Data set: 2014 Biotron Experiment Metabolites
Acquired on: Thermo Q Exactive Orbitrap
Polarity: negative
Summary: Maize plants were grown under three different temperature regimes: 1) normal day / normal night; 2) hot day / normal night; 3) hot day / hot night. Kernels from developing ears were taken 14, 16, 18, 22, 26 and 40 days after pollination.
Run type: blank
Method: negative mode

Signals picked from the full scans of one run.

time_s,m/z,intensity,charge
663,91.015,1.7e4,-
664,90.981,2.8e4,-
664,176.936,1.7e4,-
664,181.976,8.2e4,-
664,256.920,1.6e4,-
665,140.035,2.0e4,-
665,92.006,1.9e5,-
666,89.024,1.3e5,-
666,207.103,2.6e4,-
666,140.986,6.5e4,-
666,582.880,1.9e4,-
666,313.238,1.9e4,-
666,251.126,4.6e4,-
666,345.228,2.6e4,-
667,229.144,1.8e5,1
667,118.927,4.7e4,-
668,250.965,2.8e4,-
670,394.226,3.6e4,-
670,141.019,2.1e4,-
670,318.952,1.6e4,-
670,96.960,1.5e5,-
670,89.024,1.1e5,-
671,93.007,9.7e4,-
671,140.986,6.5e4,-
671,112.015,3.1e4,-
671,283.041,2.7e4,-
671,177.040,1.7e4,-
671,110.025,1.7e4,-
671,397.220,9.7e4,1
671,112.972,5.4e4,-
671,465.207,3.7e4,1
672,449.276,4.7e4,1
672,379.921,1.8e4,-
673,118.992,3.1e4,-
673,129.056,1.7e4,-
673,173.118,7.6e4,-
673,264.049,2.2e4,-
673,72.992,2.1e4,-
673,262.976,1.7e4,-
674,140.986,6.6e4,-
674,241.105,2.1e4,-
674,315.046,4.9e4,1
674,181.087,2.9e4,-
674,180.079,1.2e5,1
674,75.008,7.1e4,-
674,112.954,3.2e4,-
674,139.015,2.2e4,-
675,87.008,1.7e5,-
675,327.217,1.4e5,1
675,92.927,2.0e4,-
676,96.960,1.5e5,-
676,238.931,1.4e5,-
676,144.923,1.1e5,-
676,140.986,7.1e4,-
676,186.929,4.6e4,-
676,395.204,3.4e4,-
676,301.202,2.7e4,-
676,262.911,1.8e4,-
676,126.031,1.6e4,-
676,88.004,6.3e4,-
676,462.878,2.0e4,-
676,91.027,1.8e4,-
677,140.986,7.1e4,-
677,222.915,1.6e4,-
678,89.024,1.3e5,-
679,125.097,1.8e4,-
679,197.902,1.6e4,-
679,457.067,2.7e4,-
679,281.002,2.3e4,-
680,169.087,1.9e5,1
680,140.986,6.9e4,-
680,237.074,3.8e4,-
680,199.134,1.9e4,-
680,211.134,2.0e4,-
680,232.985,2.5e4,-
680,118.933,1.8e4,-
681,139.004,1.8e4,-
681,194.966,1.6e4,-
681,118.927,4.1e4,-
681,123.009,1.8e4,-
682,556.881,2.0e4,-
682,227.128,2.7e4,-
682,165.092,2.2e4,-
683,113.017,3.3e4,-
683,217.144,2.4e4,-
683,141.019,2.0e4,-
683,112.953,3.6e4,-
684,144.923,1.1e5,-
684,442.893,2.4e4,-
684,125.024,1.9e4,-
685,87.008,1.7e5,-
685,199.097,4.8e4,-
685,140.986,6.5e4,-
685,187.134,5.8e4,-
685,374.906,4.7e4,-
685,372.973,2.0e4,-
685,237.113,1.9e4,-
685,123.020,1.8e4,-
685,255.121,1.7e4,-
685,90.981,2.6e4,-
